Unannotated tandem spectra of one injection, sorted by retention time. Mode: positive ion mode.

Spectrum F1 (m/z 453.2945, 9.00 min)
133.083|8
177.114|8
289.168|4
333.193|6
377.215|5
450.282|8
450.787|5
451.293|4
453.294|100

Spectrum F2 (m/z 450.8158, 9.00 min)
133.086|100
144.074|78
177.113|35
188.103|49
233.067|49
289.161|46
333.190|39
375.200|34
377.217|72
391.193|34
421.246|35
437.237|37

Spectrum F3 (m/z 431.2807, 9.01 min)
311.295|100
312.298|30
313.300|4
325.334|3
377.217|4
428.274|4
428.769|5
429.319|15
431.279|37

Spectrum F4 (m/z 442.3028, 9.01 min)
133.085|100
377.218|67

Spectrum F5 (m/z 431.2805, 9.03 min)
311.294|100
312.299|32
313.301|8
333.188|7
429.278|12
429.323|20
431.280|45

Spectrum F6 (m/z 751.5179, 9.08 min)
133.083|1
751.518|100

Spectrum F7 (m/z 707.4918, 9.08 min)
707.301|1
707.492|100

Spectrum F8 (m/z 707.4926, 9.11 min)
707.492|100

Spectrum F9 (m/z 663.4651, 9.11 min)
663.466|100

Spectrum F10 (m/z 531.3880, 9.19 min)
449.258|2
531.387|100

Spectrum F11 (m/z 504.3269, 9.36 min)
117.962|5
133.084|6
144.075|8
166.093|5
177.111|5
333.185|5
377.216|6
419.219|6
427.296|4
501.326|6
501.378|7
501.821|4
502.372|8
504.327|100

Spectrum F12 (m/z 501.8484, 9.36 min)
133.087|50
144.074|80
166.090|32
177.111|100
188.102|32
289.169|37
333.194|47
377.210|37
421.243|40

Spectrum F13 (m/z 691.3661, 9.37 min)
571.415|6
572.430|4
691.366|100

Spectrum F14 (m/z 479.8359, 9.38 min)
133.085|100
134.088|25
144.077|35
166.085|27
177.113|57
188.101|28
289.161|34
333.189|38
377.213|39
391.194|32
421.245|25
437.252|32

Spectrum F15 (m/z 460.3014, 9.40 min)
133.085|13
144.076|10
289.165|10
377.213|16
460.301|100

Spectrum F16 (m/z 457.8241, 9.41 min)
133.089|100
144.075|71
166.092|35
177.112|76
333.188|67
421.247|37
437.234|54

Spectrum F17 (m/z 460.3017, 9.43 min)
144.075|21
289.166|23
458.291|18
460.301|100

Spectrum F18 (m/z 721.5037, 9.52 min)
720.420|4
721.504|100

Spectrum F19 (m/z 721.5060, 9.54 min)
721.506|100

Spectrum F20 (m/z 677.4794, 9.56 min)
283.262|1
677.480|100

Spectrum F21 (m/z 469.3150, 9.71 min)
413.327|2
469.315|100

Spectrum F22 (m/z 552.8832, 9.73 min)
133.087|100
177.112|52
221.137|56
333.188|74
377.211|71
421.245|53

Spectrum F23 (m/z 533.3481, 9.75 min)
133.086|5
144.076|6
166.089|6
177.111|2
289.163|3
333.187|3
375.196|4
377.213|4
421.249|3
525.289|3
533.349|100

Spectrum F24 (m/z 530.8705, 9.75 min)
133.085|100
144.078|39
166.091|68
177.111|62
289.163|27
333.190|47
377.215|37
525.285|34

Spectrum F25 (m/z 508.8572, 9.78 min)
133.085|88
144.078|61
166.089|40
177.111|100
188.102|52
221.141|65
289.166|37
333.192|54
377.216|53
421.249|54

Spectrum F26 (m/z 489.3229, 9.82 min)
133.087|7
144.077|11
177.114|11
221.140|6
334.193|7
377.218|10
471.322|10
481.262|12
487.365|7
489.321|100

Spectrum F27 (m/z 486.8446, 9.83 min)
133.085|24
144.078|39
177.111|100
221.138|26
333.183|46
377.216|38
413.284|36
481.267|32
482.267|31

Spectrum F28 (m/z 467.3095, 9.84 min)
133.084|9
171.136|6
177.107|8
464.305|7
467.309|100

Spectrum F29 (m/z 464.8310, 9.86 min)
133.087|64
144.078|100
177.112|49
333.185|53
377.209|65

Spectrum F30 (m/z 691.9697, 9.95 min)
133.086|59
144.075|100
166.087|94
177.111|62
377.221|74

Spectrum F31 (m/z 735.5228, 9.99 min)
735.523|100

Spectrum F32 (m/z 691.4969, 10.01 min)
691.497|100

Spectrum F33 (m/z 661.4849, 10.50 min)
133.086|2
661.484|100

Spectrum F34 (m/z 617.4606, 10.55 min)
617.461|100

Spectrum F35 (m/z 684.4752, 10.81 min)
133.086|100
144.076|74
166.092|68
177.113|69
188.102|61
333.194|39
421.244|44

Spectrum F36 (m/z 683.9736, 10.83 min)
133.086|80
144.076|47
166.092|100
177.112|68
188.104|35
333.186|26
377.214|46

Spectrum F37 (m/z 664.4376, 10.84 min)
133.084|9
144.075|12
166.089|10
177.109|6
188.102|7
664.436|100

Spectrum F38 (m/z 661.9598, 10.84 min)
117.091|46
133.087|100
144.075|74
166.089|34
177.114|35
188.104|46
210.121|50
221.139|52
377.209|34
421.237|40
659.462|41

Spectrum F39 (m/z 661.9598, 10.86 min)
133.084|100
144.074|63
166.090|56
175.097|36
177.113|85
178.118|43
188.103|40
210.113|56
276.151|41
333.183|43
353.214|35
377.221|68
421.239|36
657.368|37
659.468|52

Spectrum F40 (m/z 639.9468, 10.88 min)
102.066|33
133.084|47
144.078|91
166.089|45
177.112|100
188.102|33
222.146|28
265.160|32
333.192|56
421.237|56
543.382|32

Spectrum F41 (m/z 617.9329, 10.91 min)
124.078|39
133.087|100
144.075|71
155.095|24
166.088|59
177.111|98
188.102|39
210.118|26
377.213|43
471.324|21
485.350|22
543.378|24
613.334|53
615.431|33

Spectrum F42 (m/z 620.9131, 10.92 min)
133.088|4
144.076|9
177.111|5
333.188|4
377.214|6
613.342|5
620.911|100

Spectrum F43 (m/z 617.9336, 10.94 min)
133.086|67
144.078|64
166.092|65
177.112|94
188.102|100
199.087|27
210.118|34
221.136|40
232.125|32
333.192|33
377.215|44

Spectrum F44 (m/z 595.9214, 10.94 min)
133.087|60
144.077|94
166.089|71
177.111|100
188.103|41
221.140|31
377.226|25
419.224|26
421.242|27

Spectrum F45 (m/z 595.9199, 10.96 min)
133.087|100
144.075|27
166.089|62
177.113|68
188.104|31
221.140|42
289.163|32
377.216|47
421.238|27
487.339|28
569.305|27

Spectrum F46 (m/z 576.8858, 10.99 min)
133.086|12
166.091|9
177.111|14
576.885|100

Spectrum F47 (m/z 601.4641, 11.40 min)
601.464|100

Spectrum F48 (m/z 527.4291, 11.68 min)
525.399|3
527.429|100

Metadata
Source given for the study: Homo sapiens
Instrument: maXis
Sample: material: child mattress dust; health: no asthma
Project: Mattress Dust
MassIVE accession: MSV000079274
